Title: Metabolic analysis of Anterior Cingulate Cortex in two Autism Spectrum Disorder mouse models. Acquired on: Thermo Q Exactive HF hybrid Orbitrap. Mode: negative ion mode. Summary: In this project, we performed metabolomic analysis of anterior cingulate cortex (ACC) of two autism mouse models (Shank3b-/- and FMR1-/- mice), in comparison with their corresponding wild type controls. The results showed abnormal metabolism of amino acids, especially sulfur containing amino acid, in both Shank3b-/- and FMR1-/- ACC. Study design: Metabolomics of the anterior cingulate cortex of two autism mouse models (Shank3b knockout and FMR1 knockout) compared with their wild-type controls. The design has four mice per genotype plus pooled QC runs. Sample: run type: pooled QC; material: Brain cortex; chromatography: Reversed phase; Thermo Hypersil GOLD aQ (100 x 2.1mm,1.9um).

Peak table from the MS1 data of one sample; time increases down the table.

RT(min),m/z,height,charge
13.66,641.430,3.0e4,1
13.66,728.423,2.9e4,1
13.68,615.364,3.0e4,1
13.69,541.085,4.6e4,1
13.70,617.430,4.5e4,1
13.70,591.414,4.4e4,1
13.73,980.737,8.8e4,1
13.73,638.312,5.3e4,1
13.73,535.387,4.7e4,1
13.74,599.350,5.9e4,1
13.74,542.292,4.0e4,1
13.74,637.313,3.3e4,-
13.74,660.327,4.4e4,1
13.75,665.327,3.0e4,1
13.76,553.287,2.5e5,1
13.76,585.291,7.1e4,1
13.76,624.200,5.9e4,1
13.76,531.305,4.5e4,1
13.76,804.440,2.4e4,1
13.76,662.343,2.3e4,1
13.76,545.118,2.2e4,-
13.77,514.260,5.3e4,1
13.77,541.298,2.6e4,-
13.77,538.281,5.0e4,-
13.77,581.051,3.0e4,-
13.78,516.274,8.0e4,1
13.78,619.446,7.1e4,1
13.78,742.439,1.1e5,1
13.78,694.960,3.4e4,-
13.79,544.306,6.8e4,1
13.79,618.343,3.5e4,1
13.79,733.402,3.9e4,1
13.80,640.406,2.1e5,-
13.80,728.423,2.1e4,1
13.81,540.379,1.3e5,1
13.81,685.279,3.3e4,-
13.82,747.520,1.9e5,-
13.82,593.433,2.1e4,-
13.83,613.395,2.1e4,-
13.84,526.363,8.2e4,1
13.84,584.265,3.5e4,1
13.85,572.332,3.6e4,1
13.86,586.348,5.6e4,1
13.87,540.275,1.3e5,1
13.87,539.263,4.0e4,-
13.89,538.259,1.2e5,-
13.89,591.414,1.2e5,1
13.90,821.867,3.3e4,-
13.91,820.864,1.8e5,2
13.91,600.364,5.9e4,1
13.91,776.525,2.3e4,-
13.92,845.520,2.1e4,1
13.92,715.306,1.4e5,1
13.93,820.362,2.2e5,1
13.93,546.572,4.5e4,3
13.93,596.359,5.4e4,1
13.93,786.613,2.8e4,-
13.94,580.159,2.9e4,-
13.94,709.280,2.3e4,1
13.94,685.279,4.1e4,1
13.94,620.366,2.4e4,-
13.95,517.355,1.0e5,1
13.95,641.430,3.0e4,-
13.96,520.306,2.2e4,-
13.97,547.386,5.7e4,1
13.97,661.278,2.3e4,-
13.98,522.322,2.5e4,-
13.98,538.280,2.5e4,-
13.98,581.051,2.3e4,-
13.99,593.432,5.1e4,1
13.99,502.232,4.8e4,1
13.99,945.945,2.5e4,-
13.99,744.956,3.9e4,-
13.99,571.387,2.8e4,-
14.01,542.291,3.2e4,-
14.01,922.583,5.4e4,-
14.01,548.018,3.7e4,-
14.03,641.340,1.2e5,1
14.03,540.275,7.8e4,-
14.03,619.358,3.8e4,-
14.03,712.252,3.4e4,1
14.03,709.353,2.8e4,-
14.04,843.590,1.2e5,-
14.04,674.185,2.5e4,-
14.04,841.017,2.1e4,-
14.05,643.334,9.1e4,1
14.05,507.032,3.2e4,1
14.05,805.527,2.7e4,-
14.05,565.398,2.2e4,-
14.06,923.587,2.9e4,-
14.06,643.291,1.6e5,1
14.06,538.166,3.2e4,-
14.06,619.291,7.9e4,1
14.06,566.255,2.8e4,-
14.07,741.351,4.2e4,-
14.07,655.352,2.8e4,-
14.08,716.241,5.4e4,-
14.08,582.425,5.2e4,-
14.08,750.310,6.7e4,1
14.08,537.667,5.6e4,-
14.08,749.313,3.2e4,-
14.08,718.238,3.2e4,1
14.08,992.441,2.7e4,-
14.08,633.370,2.7e4,-
14.08,979.494,2.4e4,1
14.08,619.445,1.9e5,1
14.08,711.348,1.2e5,1
14.08,623.346,1.1e5,1
14.08,717.421,7.8e4,1
14.08,511.020,5.5e4,1
14.08,677.378,4.2e4,1
14.08,725.363,4.1e4,1
14.08,938.567,2.8e4,-
14.09,717.243,3.1e4,-
14.09,937.561,2.9e4,-
14.09,721.385,2.3e4,-
14.09,535.387,1.5e5,1
14.10,525.666,1.3e5,1
14.10,804.521,5.9e4,-
14.10,552.296,3.1e4,-
14.10,621.443,2.6e4,-
14.10,526.316,9.0e4,1
14.10,840.138,2.3e4,-
14.11,526.168,6.0e4,-
14.12,770.508,9.6e4,-
14.12,515.339,2.4e4,-
14.13,617.275,4.9e4,1
14.13,591.414,2.4e5,1
14.13,850.816,4.3e4,-
14.13,597.403,3.7e4,-
14.14,826.563,1.6e5,-
14.14,669.392,3.1e4,-
14.14,538.280,2.9e4,-
14.15,630.389,2.4e5,1
14.15,769.505,2.0e5,-
14.15,507.135,8.1e4,-
14.15,932.502,5.3e4,-
14.15,952.343,3.6e4,-
14.15,841.016,2.2e4,-
14.15,945.685,1.8e5,-
14.15,729.392,8.2e4,1
14.15,951.898,5.1e4,-
14.15,951.788,4.2e4,3
14.15,963.512,2.7e4,-
14.15,952.565,2.6e4,-
14.15,707.415,2.2e4,1
14.16,945.797,2.3e5,-
14.16,945.574,1.5e5,3
14.16,687.358,1.0e5,1
14.16,617.430,8.5e4,1
14.16,851.016,7.7e4,-
14.16,851.417,5.3e4,-
14.16,531.371,2.4e4,-
14.16,851.316,5.7e4,-
14.16,758.273,2.1e4,-
14.16,739.517,2.1e4,-
14.17,946.131,1.1e5,-
14.17,776.489,2.3e4,-
14.18,946.019,1.5e5,-
14.18,851.116,8.6e4,-
14.18,856.808,2.8e4,-
14.18,566.254,1.2e5,1
14.18,851.216,7.9e4,-
14.18,540.296,6.1e4,1
14.18,697.485,4.9e4,1
14.18,952.232,4.8e4,-
14.18,529.258,4.4e4,-
14.18,780.521,4.2e4,-
14.18,615.103,3.9e4,1
14.18,771.513,3.1e4,-
14.18,540.233,2.2e4,-
14.18,645.258,2.1e4,-
14.18,945.461,9.9e4,-
14.18,850.916,6.8e4,-
14.18,946.354,5.6e4,-
14.18,945.353,4.8e4,-
14.18,644.014,4.7e4,1
14.18,707.508,3.4e4,1
14.18,803.074,2.8e4,1
14.18,773.741,2.5e4,-
14.19,952.010,5.6e4,-
14.19,856.507,3.3e4,-
14.20,530.265,4.2e4,-
14.20,785.485,2.8e4,-
14.20,653.290,2.5e4,-
14.20,664.067,1.0e5,1
14.20,593.432,8.0e4,1
14.20,521.153,5.6e4,-
14.20,619.495,3.2e4,1
14.20,856.908,2.8e4,-
14.20,768.372,2.3e4,-
14.20,671.307,2.3e4,-
14.21,522.264,1.6e5,1
14.21,511.351,5.5e4,-
14.21,562.043,2.4e4,-
14.21,797.413,2.4e4,-
14.22,526.099,4.9e4,-
14.23,836.365,2.8e4,1
14.23,620.448,2.4e4,-
14.23,931.999,7.9e4,-
